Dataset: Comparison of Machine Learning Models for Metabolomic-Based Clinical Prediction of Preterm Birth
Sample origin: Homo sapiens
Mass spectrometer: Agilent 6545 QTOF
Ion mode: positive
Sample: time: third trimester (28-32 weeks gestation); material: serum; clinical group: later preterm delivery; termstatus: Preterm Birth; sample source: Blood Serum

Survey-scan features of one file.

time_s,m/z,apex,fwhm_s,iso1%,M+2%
229,271.114,2.3e3,11,-,-
229,295.130,9.4e2,4,-,-
229,144.102,9.4e2,4,-,-
229,501.266,8.4e2,16,-,-
229,210.081,6.9e2,6,-,-
230,197.078,4.2e3,7,-,-
230,102.091,1.6e3,4,-,-
230,484.259,6.5e2,15,-,-
230,156.102,5.5e2,3,-,-
230,139.075,8.2e2,5,-,-
230,197.127,7.9e2,3,-,-
230,546.296,1.2e3,7,-,-
230,431.232,1.1e3,11,-,-
231,483.256,2.3e3,15,-,-
231,243.083,1.8e3,6,-,-
231,118.065,7.3e2,5,-,-
231,291.131,6.7e2,4,-,-
231,246.169,1.9e3,4,-,-
231,146.060,1.1e3,4,-,-
231,144.081,1.1e3,4,-,-
231,245.135,8.4e2,3,-,-
231,97.065,6.7e2,6,-,-
231,361.172,5.8e2,3,-,-
231,294.132,1.8e3,5,-,-
231,307.127,1.4e3,7,-,-
231,529.293,1.0e3,18,-,-
231,111.080,8.5e2,5,-,-
232,285.130,1.7e3,7,-,-
232,505.300,1.5e3,12,-,-
232,171.100,6.9e2,3,-,-
232,301.125,6.0e2,21,-,-
232,215.089,2.2e3,3,-,-
232,185.115,1.7e3,3,-,-
232,168.019,8.2e2,4,-,-
232,524.282,7.9e2,3,-,-
232,202.180,9.5e2,3,-,-
233,195.063,1.0e3,8,-,-
233,375.057,5.6e2,4,-,-
233,195.099,3.9e3,4,-,-
233,171.065,1.4e3,4,-,-
233,256.024,8.4e2,4,-,-
233,196.095,1.6e3,3,-,-
233,308.109,6.1e2,4,-,-
233,194.080,5.4e2,9,-,-
234,138.091,1.5e3,3,-,-
234,310.127,5.4e2,6,-,-
234,191.044,9.3e2,2,-,-
234,257.135,8.2e2,10,-,-
234,215.028,5.8e2,4,-,-
235,233.126,2.4e3,4,-,-
235,199.058,2.3e3,3,-,-
235,330.178,1.4e3,4,23,-
235,179.128,1.4e3,3,-,-
235,258.206,1.1e3,3,-,-
235,104.536,6.2e2,3,-,-
235,359.166,1.4e3,7,-,-
235,243.120,2.5e3,10,14,-
235,208.094,1.5e3,4,-,-
235,125.107,8.7e2,4,-,-
235,125.541,6.0e2,7,-,-
236,374.204,4.1e3,3,17,-
236,171.113,3.5e3,3,-,-
236,289.125,2.8e3,4,-,-
236,147.041,2.3e3,3,-,-
236,144.102,1.7e3,5,-,-
236,190.084,1.5e3,4,-,-
236,191.030,1.2e3,3,-,-
236,295.131,9.8e2,4,-,-
236,88.039,7.7e2,4,-,-
236,521.295,6.7e2,10,-,-
236,122.097,3.5e3,5,-,-
236,225.159,2.7e3,3,-,-
236,490.250,6.8e2,6,-,-
236,194.117,1.0e3,4,-,-
236,256.117,8.3e2,4,-,-
236,445.230,6.4e2,5,-,-
237,404.214,2.7e3,7,20,-
237,123.081,1.5e3,5,-,-
237,176.068,1.4e3,4,-,-
237,211.057,1.2e3,5,-,-
237,206.012,8.1e2,3,-,-
237,101.021,1.5e3,3,-,-
237,247.078,1.3e3,4,-,-
237,303.131,1.2e3,4,-,-
237,105.033,1.1e3,4,-,-
237,170.081,1.0e3,4,-,-
237,344.227,8.0e2,3,-,-
237,160.133,7.0e2,3,-,-
237,263.074,3.0e3,3,-,-
237,163.039,1.1e3,3,-,-
237,124.076,1.0e3,4,-,-
237,320.124,1.0e3,3,-,-
237,255.170,9.4e2,3,-,-
238,192.063,4.1e3,3,11,-
238,345.177,9.7e2,3,-,-
238,183.118,5.6e2,2,-,-
238,343.030,1.0e3,3,-,-
238,291.167,4.1e3,3,15,-
239,589.319,2.3e3,7,29,-
239,654.346,1.2e3,5,41,-
239,478.250,1.1e3,7,-,-
239,543.278,1.0e3,11,31,-
239,499.251,7.7e2,4,-,-
239,265.104,6.6e2,8,-,-
239,183.063,3.0e3,3,-,-
239,183.101,2.4e3,7,-,-
239,559.308,1.5e3,16,-,-
239,360.190,7.1e2,9,-,-
239,189.013,2.0e3,3,-,-
239,764.429,1.1e3,5,-,-
240,151.073,1.3e3,4,-,-
240,427.230,6.0e2,5,-,-
240,175.034,1.8e3,7,-,-
240,158.047,1.8e3,3,-,-
240,388.219,1.8e3,3,23,-
240,137.534,1.2e3,3,-,-
240,283.114,8.8e2,23,-,-
240,305.147,8.5e2,4,-,-
240,154.050,8.0e2,3,-,-
240,179.068,3.4e3,4,8,-
240,386.203,1.5e3,13,25,-
240,601.318,7.0e2,6,-,-
241,158.118,6.3e2,7,-,-
241,557.293,5.9e2,17,-,-
241,363.161,1.2e3,3,-,-
241,728.382,1.1e3,6,46,-
241,226.106,6.9e2,8,-,-
241,255.119,3.2e3,8,-,-
241,239.088,3.1e3,4,-,-
241,142.976,9.0e2,124,-,-
242,253.104,2.0e3,4,-,-
242,700.387,2.0e3,18,36,-
242,307.161,6.8e2,4,-,-
242,667.377,8.2e2,10,-,-
242,287.144,5.4e2,7,-,-
242,196.058,1.7e3,3,-,-
242,198.110,8.7e2,7,-,-
243,189.050,1.4e3,4,-,-
243,147.031,1.0e3,42,-,-
243,251.088,8.4e2,4,-,-
243,183.032,6.2e2,3,-,-
243,308.688,6.0e2,10,-,-
243,213.073,1.4e3,4,-,-
243,524.283,1.2e3,8,-,-
244,155.107,6.6e2,5,-,-
244,463.289,6.2e2,8,-,-
244,165.048,1.5e3,4,-,-
245,293.185,9.4e2,4,-,-
245,185.079,2.2e3,5,-,-
245,211.057,1.8e3,3,-,-
245,100.076,1.3e3,8,-,-
245,366.237,2.9e3,3,22,-
245,414.199,8.7e2,4,-,-
245,97.065,7.2e2,9,-,-
246,128.107,2.7e3,3,-,-
246,297.130,1.3e3,7,-,-
246,115.040,8.4e2,5,-,-
246,214.180,8.0e2,4,-,-
246,632.363,5.9e2,6,-,-
246,138.055,1.1e3,3,-,-
246,616.368,9.5e2,11,-,-
246,275.080,9.1e2,5,-,-
246,219.099,6.5e2,3,-,-
246,127.039,5.9e2,4,-,-
246,160.037,7.9e2,3,-,-
246,839.450,6.1e2,18,-,-
246,113.023,5.6e2,3,-,-
247,594.324,1.7e3,14,38,-
247,441.245,1.6e3,5,26,-
247,289.151,8.3e2,20,-,-
247,640.359,1.5e3,13,27,-
247,542.300,1.3e3,19,-,-
247,255.083,9.4e2,5,-,-
247,127.056,7.1e2,3,-,-
247,335.659,5.4e2,4,-,-
247,264.125,2.8e3,4,-,-
247,192.100,5.4e2,17,-,-
248,227.125,1.4e3,6,-,-
248,186.068,1.1e3,3,-,-
248,202.084,8.8e2,3,-,-
248,153.091,6.7e2,7,-,-
248,251.125,1.7e3,3,-,-
248,345.196,7.6e2,8,-,-
248,95.049,7.4e2,4,-,-
248,612.334,6.5e2,19,-,-
249,203.138,1.3e3,3,-,-
249,141.091,9.2e2,5,-,-
249,183.033,6.1e2,4,-,-
249,163.073,3.1e3,3,9,-
249,201.109,9.7e2,3,-,-
249,263.137,6.9e2,3,-,-
249,112.533,5.4e2,5,-,-
250,344.193,3.7e3,8,-,-
250,189.050,1.4e3,4,-,-
250,205.084,1.1e3,3,-,-
250,202.596,5.6e2,4,-,-
250,221.128,2.2e3,3,-,-
250,127.074,1.0e3,13,-,-
250,287.100,2.3e3,3,15,-
250,257.099,1.3e3,4,-,-
